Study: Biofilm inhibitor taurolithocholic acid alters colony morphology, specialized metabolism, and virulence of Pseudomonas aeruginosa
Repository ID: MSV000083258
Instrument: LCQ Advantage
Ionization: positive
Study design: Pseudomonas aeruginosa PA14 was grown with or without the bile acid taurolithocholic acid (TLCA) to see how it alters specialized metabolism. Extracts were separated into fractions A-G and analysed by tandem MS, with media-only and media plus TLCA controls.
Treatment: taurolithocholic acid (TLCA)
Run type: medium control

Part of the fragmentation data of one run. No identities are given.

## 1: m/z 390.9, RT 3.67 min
278.7;0.604  260.4;0.172  166.6;0.437  162.8;0.045  149.0;1.000  112.7;0.047

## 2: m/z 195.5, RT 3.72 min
181.7;0.162  180.5;0.413  177.5;0.119  163.7;1.000  162.8;0.912  160.1;0.088  139.1;0.481  132.1;0.104  88.8;0.138  78.9;0.162

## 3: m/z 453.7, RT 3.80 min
453.9;0.335  453.3;0.493  440.4;0.053  398.5;1.000  322.5;0.159  240.2;0.666  228.8;0.360  210.6;0.199

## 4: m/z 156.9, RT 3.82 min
155.2;0.243  146.9;0.248  141.8;0.128  139.0;1.000  137.8;0.121  124.9;0.828  109.8;0.129  97.0;0.402  58.5;0.171

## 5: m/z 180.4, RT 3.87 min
165.9;0.308  162.8;1.000  162.0;0.322  152.6;0.043  149.2;0.223  144.8;0.051  123.1;0.082  104.8;0.177

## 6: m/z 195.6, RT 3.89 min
181.5;0.321  180.5;0.151  176.9;0.147  168.7;0.077  166.6;0.051  163.7;1.000  162.5;0.232  160.7;0.079  148.6;0.084  88.7;0.062

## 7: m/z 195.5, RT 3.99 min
192.8;0.339  181.4;0.682  180.3;0.558  178.8;0.105  177.3;0.122  167.0;0.331  163.9;0.689  162.8;1.000  138.6;0.059  136.3;0.100

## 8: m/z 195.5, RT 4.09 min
192.4;0.046  180.5;0.364  177.9;0.062  176.8;0.181  163.5;0.067  162.6;1.000  149.8;0.040  118.7;0.058  106.9;0.103  88.8;0.048

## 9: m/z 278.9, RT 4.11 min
278.5;0.181  269.0;0.245  263.9;0.210  261.1;0.215  250.9;0.386  234.9;0.217  204.5;1.000  166.7;0.161  159.1;0.169  149.1;0.158

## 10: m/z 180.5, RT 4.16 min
165.8;0.081  162.7;1.000  161.4;0.086  153.0;0.046  147.9;0.298  133.8;0.154  122.6;0.138  109.2;0.045  107.1;0.090  104.5;0.099

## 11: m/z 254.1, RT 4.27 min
254.0;0.136  236.9;0.661  211.9;0.069  196.0;0.077  195.0;1.000  194.0;0.683

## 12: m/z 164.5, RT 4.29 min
150.6;0.951  149.6;1.000  147.9;0.119  133.7;0.871  132.7;0.642  131.7;0.716  119.7;0.368  117.7;0.233  106.0;0.121  89.9;0.167

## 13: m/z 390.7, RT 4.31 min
390.3;0.250  385.2;0.267  384.5;0.254  375.9;0.346  372.6;0.218  308.5;0.526  278.8;0.583  166.7;0.688  149.0;1.000  112.4;0.232

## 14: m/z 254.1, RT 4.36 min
254.0;0.214  236.9;0.737  211.9;0.068  195.0;1.000  194.0;0.725

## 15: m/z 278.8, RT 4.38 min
270.7;0.597  266.9;1.000  264.6;0.411  263.6;0.742  259.4;0.350  255.4;0.507  250.3;0.377  248.3;0.283  204.8;0.433  149.0;0.996

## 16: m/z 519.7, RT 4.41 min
518.1;1.000  504.1;0.457  501.1;0.291  490.2;0.377  487.6;0.576  486.8;0.833  475.0;0.427  465.4;0.621  328.2;0.835  166.0;0.413

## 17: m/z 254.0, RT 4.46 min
254.0;0.114  236.9;0.700  212.0;0.054  195.0;1.000  194.0;0.729

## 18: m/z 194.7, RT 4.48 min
195.0;0.081  180.4;0.148  179.5;0.084  176.6;0.088  166.9;1.000  165.8;0.141  162.6;0.142  161.8;0.253  124.9;0.088  97.9;0.102

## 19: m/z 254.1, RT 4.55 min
254.0;0.129  236.9;0.605  220.0;0.063  212.0;0.067  195.0;1.000  194.0;0.836

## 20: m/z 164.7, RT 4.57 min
164.6;0.152  163.0;0.119  150.5;0.655  149.6;0.833  148.6;0.112  133.6;0.504  132.7;1.000  131.7;0.658  119.7;0.101  104.8;0.170

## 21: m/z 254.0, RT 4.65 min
254.0;0.133  236.9;0.749  220.0;0.057  211.9;0.086  195.0;1.000  194.0;0.760

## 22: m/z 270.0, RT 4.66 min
270.0;0.154  253.0;1.000  252.2;0.078  228.0;0.056  211.0;0.654  210.1;0.108

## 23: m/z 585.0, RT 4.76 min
552.3;0.372  541.1;0.410  539.9;0.311  534.3;1.000  508.1;0.450  454.9;0.704  450.0;0.775  434.2;0.385  425.2;0.516  304.8;0.420

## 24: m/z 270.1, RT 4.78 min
270.0;0.239  253.0;1.000  252.0;0.046  236.0;0.042  227.9;0.045  211.0;0.610  210.0;0.079

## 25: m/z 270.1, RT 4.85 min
270.1;0.292  253.0;1.000  236.0;0.040  227.9;0.051  211.0;0.707  210.0;0.067

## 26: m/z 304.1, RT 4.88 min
304.1;0.170  288.0;0.136  287.0;1.000  273.4;0.048  271.9;0.046  262.1;0.044  246.0;0.130  245.0;0.810  244.0;0.173

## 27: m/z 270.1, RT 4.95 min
270.0;0.246  253.0;1.000  228.0;0.062  211.0;0.645  210.1;0.072

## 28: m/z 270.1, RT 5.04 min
270.1;0.130  253.0;1.000  211.0;0.626  210.1;0.074

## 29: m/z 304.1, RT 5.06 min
304.1;0.187  288.0;0.183  287.0;1.000  261.8;0.044  260.2;0.043  246.0;0.064  245.0;0.721  243.9;0.140

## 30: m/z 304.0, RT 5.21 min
304.0;0.232  294.8;0.165  289.5;0.158  286.9;1.000  286.1;0.069  261.9;0.087  258.7;0.067  245.8;0.141  245.0;0.874  244.0;0.184

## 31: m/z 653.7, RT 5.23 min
625.1;0.236  599.2;0.336  574.7;0.549  558.9;0.227  507.6;0.169  473.0;0.386  445.0;1.000  343.2;0.239  325.8;0.190  305.0;0.304

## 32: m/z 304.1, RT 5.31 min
304.0;0.251  287.0;1.000  286.3;0.119  284.9;0.100  261.9;0.152  245.1;0.518  244.2;0.349  217.1;0.062  191.6;0.083  122.8;0.060

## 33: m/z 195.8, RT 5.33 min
181.6;0.369  180.8;0.157  178.5;0.108  176.8;0.088  167.0;0.057  163.7;1.000  162.8;0.261  161.3;0.077  132.8;0.079  88.7;0.059

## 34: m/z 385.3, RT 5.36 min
385.2;0.307  378.8;1.000  369.9;0.263  357.5;0.233  356.0;0.149  350.8;0.342  328.6;0.147  313.8;0.148  226.0;0.149  186.0;0.157

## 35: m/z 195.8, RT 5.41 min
188.0;0.100  181.5;0.403  180.7;0.104  179.1;0.060  167.1;0.077  163.7;1.000  162.9;0.050

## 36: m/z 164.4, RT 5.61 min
164.1;0.730  150.6;0.180  149.7;1.000  147.0;0.092  133.7;0.428  132.7;0.318  131.6;0.486  120.7;0.100  119.7;0.205  89.8;0.132

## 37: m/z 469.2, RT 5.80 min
458.1;1.000  448.0;0.431  441.0;0.256  426.6;0.463  425.0;0.271  394.1;0.240  374.0;0.521  370.2;0.151  294.7;0.269  226.0;0.518

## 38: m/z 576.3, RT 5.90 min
571.5;0.363  559.7;0.411  523.3;0.363  512.7;0.345  506.5;0.209  488.2;0.254  461.2;1.000  386.2;0.325  314.0;0.570  250.5;0.465

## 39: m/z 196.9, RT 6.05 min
197.0;0.073  182.4;0.268  181.6;0.320  180.0;0.276  178.9;0.199  168.9;1.000  164.7;0.188  163.6;0.528  140.8;0.146  69.8;0.345

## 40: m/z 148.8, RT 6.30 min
134.4;0.215  130.6;0.076  129.9;0.138  121.1;0.066  116.5;1.000  106.9;0.104

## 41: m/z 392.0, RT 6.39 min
278.7;0.556  260.7;0.076  260.0;0.089  167.6;0.063  166.7;0.438  149.9;0.072  148.9;1.000

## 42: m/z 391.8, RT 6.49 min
278.7;0.703  260.5;0.144  166.8;0.628  150.1;0.062  149.0;1.000

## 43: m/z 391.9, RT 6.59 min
279.9;0.085  278.7;0.678  277.9;0.051  260.4;0.203  167.7;0.055  166.8;0.488  149.0;1.000

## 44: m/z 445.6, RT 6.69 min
432.7;0.099  430.8;0.282  428.1;0.417  418.3;1.000  416.9;0.313  401.7;0.331  393.3;0.214  340.9;0.191  291.7;0.134  225.9;0.184

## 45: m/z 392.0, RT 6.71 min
357.9;0.041  279.8;0.061  278.8;0.691  260.5;0.124  167.7;0.059  166.7;0.503  150.0;0.130  149.0;1.000

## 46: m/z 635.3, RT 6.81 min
626.8;0.196  617.2;1.000  598.8;0.126  499.8;0.392  427.4;0.174  426.7;0.094  409.1;0.132  391.1;0.096  313.9;0.202  295.9;0.044

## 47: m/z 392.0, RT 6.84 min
353.9;0.043  353.1;0.056  279.9;0.069  278.8;0.706  261.6;0.043  260.5;0.186  167.9;0.066  166.7;0.534  150.0;0.067  149.0;1.000

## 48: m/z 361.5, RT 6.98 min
358.5;0.317  355.8;0.807  350.9;1.000  346.6;0.440  342.7;0.967  317.7;0.437  281.1;0.287  241.0;0.597  205.0;0.566  173.1;0.394

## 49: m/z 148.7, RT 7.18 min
134.5;0.940  130.8;0.173  120.9;0.086  116.6;1.000  103.7;0.298  102.7;0.131  54.8;0.156

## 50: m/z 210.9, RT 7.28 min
210.8;0.162  194.0;0.666  183.0;1.000  166.8;0.109  165.8;0.179  155.0;0.158  148.8;0.131  137.9;0.157  126.0;0.080  69.8;0.317

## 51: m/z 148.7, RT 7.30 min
148.7;0.049  134.6;0.433  133.9;0.045  129.9;0.069  120.7;0.041  116.7;1.000  107.8;0.091  102.8;0.042  87.8;0.077

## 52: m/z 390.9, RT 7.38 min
372.9;0.063  310.5;0.047  278.7;0.870  277.8;0.098  260.8;0.107  260.0;0.136  166.7;0.556  149.0;1.000  148.4;0.050  112.4;0.049

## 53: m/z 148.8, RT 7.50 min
134.5;0.422  130.9;0.153  129.8;0.240  116.6;1.000  105.7;0.104  104.8;0.334  102.1;0.175  83.8;0.059

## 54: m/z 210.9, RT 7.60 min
211.0;0.058  194.0;0.162  182.9;1.000  166.9;0.049  166.1;0.103  154.9;0.128  149.0;0.104  126.9;0.057  85.9;0.065  69.9;0.168

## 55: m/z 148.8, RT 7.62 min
134.5;0.457  130.6;0.153  129.9;0.137  119.7;0.076  116.6;1.000  115.7;0.056

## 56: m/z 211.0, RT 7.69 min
211.0;0.168  196.2;0.066  194.0;0.217  183.0;1.000  182.1;0.073  165.8;0.069  154.9;0.146  148.9;0.164  126.7;0.061  69.8;0.264

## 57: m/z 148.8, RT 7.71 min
148.5;0.452  134.6;0.426  134.0;0.143  129.8;0.153  120.7;0.045  116.7;1.000  115.6;0.047  104.8;0.093  102.7;0.053

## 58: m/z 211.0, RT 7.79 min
210.9;0.159  194.0;0.200  193.0;0.112  183.0;1.000  182.3;0.066  165.9;0.053  154.8;0.132  148.8;0.101  126.8;0.104  69.8;0.225

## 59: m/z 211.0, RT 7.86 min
211.0;0.256  194.1;0.263  193.4;0.115  182.9;1.000  166.0;0.081  154.9;0.229  148.9;0.162  138.0;0.108  126.9;0.072  69.9;0.241

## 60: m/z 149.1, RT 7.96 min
134.5;0.729  120.9;0.074  116.6;1.000  107.1;0.097  72.8;0.111

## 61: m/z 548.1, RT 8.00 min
531.2;0.344  530.0;0.381  529.3;0.075  525.7;1.000  507.2;0.071  499.5;0.283  492.6;0.092  475.4;0.096  432.4;0.253  256.8;0.112

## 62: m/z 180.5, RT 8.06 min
167.7;0.229  166.4;0.341  162.9;1.000  162.2;0.662  147.8;0.366  139.2;0.242  134.4;0.053  122.9;0.231  119.8;0.239  104.9;0.466

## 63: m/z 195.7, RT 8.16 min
181.6;0.300  180.9;0.145  163.7;1.000  162.8;0.181

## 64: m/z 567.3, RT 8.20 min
551.7;0.315  549.1;0.140  510.5;0.303  505.1;0.073  504.3;0.214  460.3;0.146  380.2;1.000  324.2;0.121  320.5;0.297  166.1;0.161

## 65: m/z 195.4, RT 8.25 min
181.1;0.573  180.4;1.000  179.6;0.542  177.1;0.457  167.1;0.125  166.3;0.185  163.3;0.065  162.4;0.936  131.0;0.284

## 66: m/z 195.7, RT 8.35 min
192.9;0.043  181.5;0.256  180.0;0.072  179.0;0.041  178.4;0.040  176.7;0.076  163.7;1.000  162.7;0.121

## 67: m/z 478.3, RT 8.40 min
462.5;1.000  447.9;0.180  434.1;0.055  430.1;0.567  423.9;0.389  383.6;0.145  298.8;0.431

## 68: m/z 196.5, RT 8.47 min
181.4;0.319  178.7;0.120  164.8;0.053  163.7;1.000  162.9;0.047

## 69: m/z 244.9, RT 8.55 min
228.1;0.101  227.0;0.274  216.9;1.000  212.8;0.168  199.0;0.255  146.5;0.146  131.2;0.115  130.0;0.125  119.7;0.669  69.6;0.562

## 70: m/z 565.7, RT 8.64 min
565.5;0.195  556.9;0.380  517.6;0.856  466.8;0.258  454.8;0.294  450.2;1.000  418.2;0.615  379.9;0.229  337.3;0.336  333.6;0.640

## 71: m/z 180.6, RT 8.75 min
166.7;0.258  165.4;0.294  162.8;1.000  162.1;0.142  148.6;0.307  145.0;0.148  135.0;0.098  123.9;0.245  122.9;0.429  104.8;0.654

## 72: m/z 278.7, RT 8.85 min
261.5;0.263  254.4;0.120  224.8;0.119  221.5;0.208  204.6;1.000  204.0;0.417  184.2;0.147  166.9;0.176  150.2;0.146  148.6;0.336

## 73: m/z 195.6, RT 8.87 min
181.4;0.256  180.6;0.388  178.6;0.366  176.7;0.224  172.3;0.118  167.1;0.393  163.6;1.000  162.7;0.996  133.0;0.172  131.8;0.312

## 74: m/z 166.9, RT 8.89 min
166.5;0.494  152.5;0.734  150.0;0.131  148.7;1.000  136.4;0.245  134.7;0.333  130.8;0.299  120.0;0.238  110.6;0.164  105.0;0.300

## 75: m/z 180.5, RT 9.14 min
170.9;0.070  165.3;0.168  162.7;1.000  122.9;0.049  117.9;0.102  104.9;0.312  94.5;0.096

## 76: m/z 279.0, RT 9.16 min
268.5;0.115  264.1;0.143  260.8;0.141  236.8;0.332  232.9;0.223  204.5;0.797  203.2;0.216  180.6;0.156  166.8;0.095  148.9;1.000

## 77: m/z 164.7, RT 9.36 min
164.8;0.133  150.5;0.066  149.6;1.000  134.9;0.092  133.7;0.263  132.7;0.584  131.6;0.307  104.7;0.285  89.9;0.063

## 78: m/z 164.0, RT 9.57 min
149.6;0.908  148.7;0.374  133.7;1.000  131.8;0.666  130.6;0.474  117.7;0.303  106.5;0.360  83.9;0.246  74.7;0.223  72.8;0.268

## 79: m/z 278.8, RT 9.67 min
279.2;0.337  261.3;0.272  243.0;0.249  234.3;0.114  204.6;0.986  203.8;0.087  166.7;0.913  148.9;1.000

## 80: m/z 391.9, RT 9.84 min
278.8;0.595  260.6;0.127  166.7;0.467  150.0;0.060  149.0;1.000

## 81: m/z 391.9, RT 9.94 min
279.7;0.042  278.7;0.621  260.5;0.203  166.7;0.422  149.6;0.062  149.0;1.000

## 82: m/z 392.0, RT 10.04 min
278.7;0.509  260.4;0.115  166.8;0.411  149.9;0.060  149.0;1.000

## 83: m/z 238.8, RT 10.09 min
238.9;0.190  224.5;0.094  220.6;0.196  206.5;0.043  162.8;1.000  132.9;0.208

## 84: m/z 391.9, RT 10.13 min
278.7;0.646  260.7;0.099  260.1;0.085  166.8;0.463  149.9;0.062  149.0;1.000

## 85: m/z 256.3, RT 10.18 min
241.3;0.211  238.7;1.000  228.4;0.172  225.0;0.205  205.8;0.165  170.4;0.372

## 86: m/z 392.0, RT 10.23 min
278.7;0.645  260.3;0.117  166.7;0.491  150.1;0.066  149.0;1.000

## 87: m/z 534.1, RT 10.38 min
520.9;0.195  516.2;1.000  504.5;0.443  498.0;0.270  492.0;0.322  475.0;0.272  452.4;0.346  420.0;0.184  351.3;0.273  347.4;0.831

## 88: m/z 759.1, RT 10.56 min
636.0;0.220  589.0;0.283  588.0;0.780  502.4;0.699  428.8;0.384  358.8;0.608  358.0;0.338  298.6;1.000  278.2;0.237  267.0;0.274

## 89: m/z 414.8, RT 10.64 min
404.5;0.516  400.3;0.542  369.6;0.774  351.0;0.792  332.4;0.590  331.6;0.739  330.5;1.000  329.7;0.814  278.6;0.663  241.9;0.541

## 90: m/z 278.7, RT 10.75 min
218.0;0.402  204.5;1.000  201.1;0.211  196.2;0.090  166.8;0.329  148.7;0.148  116.5;0.079  100.7;0.122

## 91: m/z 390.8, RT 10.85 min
278.7;0.475  260.5;0.106  259.7;0.048  166.7;0.463  149.0;1.000

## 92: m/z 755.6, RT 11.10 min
719.3;0.053  712.5;0.068  711.7;1.000  695.2;0.192  693.7;0.334  579.6;0.174  552.9;0.054  399.6;0.252  365.3;0.161  360.9;0.171

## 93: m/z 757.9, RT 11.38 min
695.9;0.285  625.9;0.265  433.3;0.431  428.8;0.349  414.6;0.235  358.3;0.435  327.2;0.350  298.6;1.000  274.9;0.311  266.7;0.327

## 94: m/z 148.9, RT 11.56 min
134.5;0.256  130.7;0.103  129.8;0.105  121.1;0.094  116.7;1.000  115.8;0.171  110.8;0.055  107.0;0.062

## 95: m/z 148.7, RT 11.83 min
148.6;0.327  134.7;0.110  133.9;0.158  130.8;0.133  130.1;0.094  116.5;1.000  106.4;0.043

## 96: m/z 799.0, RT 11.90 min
780.6;0.300  765.3;1.000  761.8;0.638  750.0;0.571  723.1;0.102  699.8;0.638  691.4;0.290  654.2;0.803  538.0;0.878

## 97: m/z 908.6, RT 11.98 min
902.9;0.282  758.2;0.362  622.0;0.267  446.4;0.302  430.8;0.471  429.8;0.478  429.0;1.000  360.4;0.433  358.8;0.272  284.6;0.301

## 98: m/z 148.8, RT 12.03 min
134.8;0.162  133.9;0.206  129.9;0.104  116.7;1.000  115.8;0.103  104.9;0.111  102.2;0.092  93.0;0.046  86.8;0.075

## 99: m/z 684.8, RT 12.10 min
667.3;0.297  640.3;0.206  605.4;0.693  570.9;0.287  429.7;0.213  428.8;0.193  373.6;0.275  358.3;1.000  342.1;0.214  285.0;0.230

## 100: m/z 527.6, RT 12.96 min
506.2;0.355  485.2;0.256  453.9;1.000  366.1;0.292  352.8;0.411  343.8;0.567  278.9;0.196  230.1;0.198  203.9;0.163  194.9;0.357
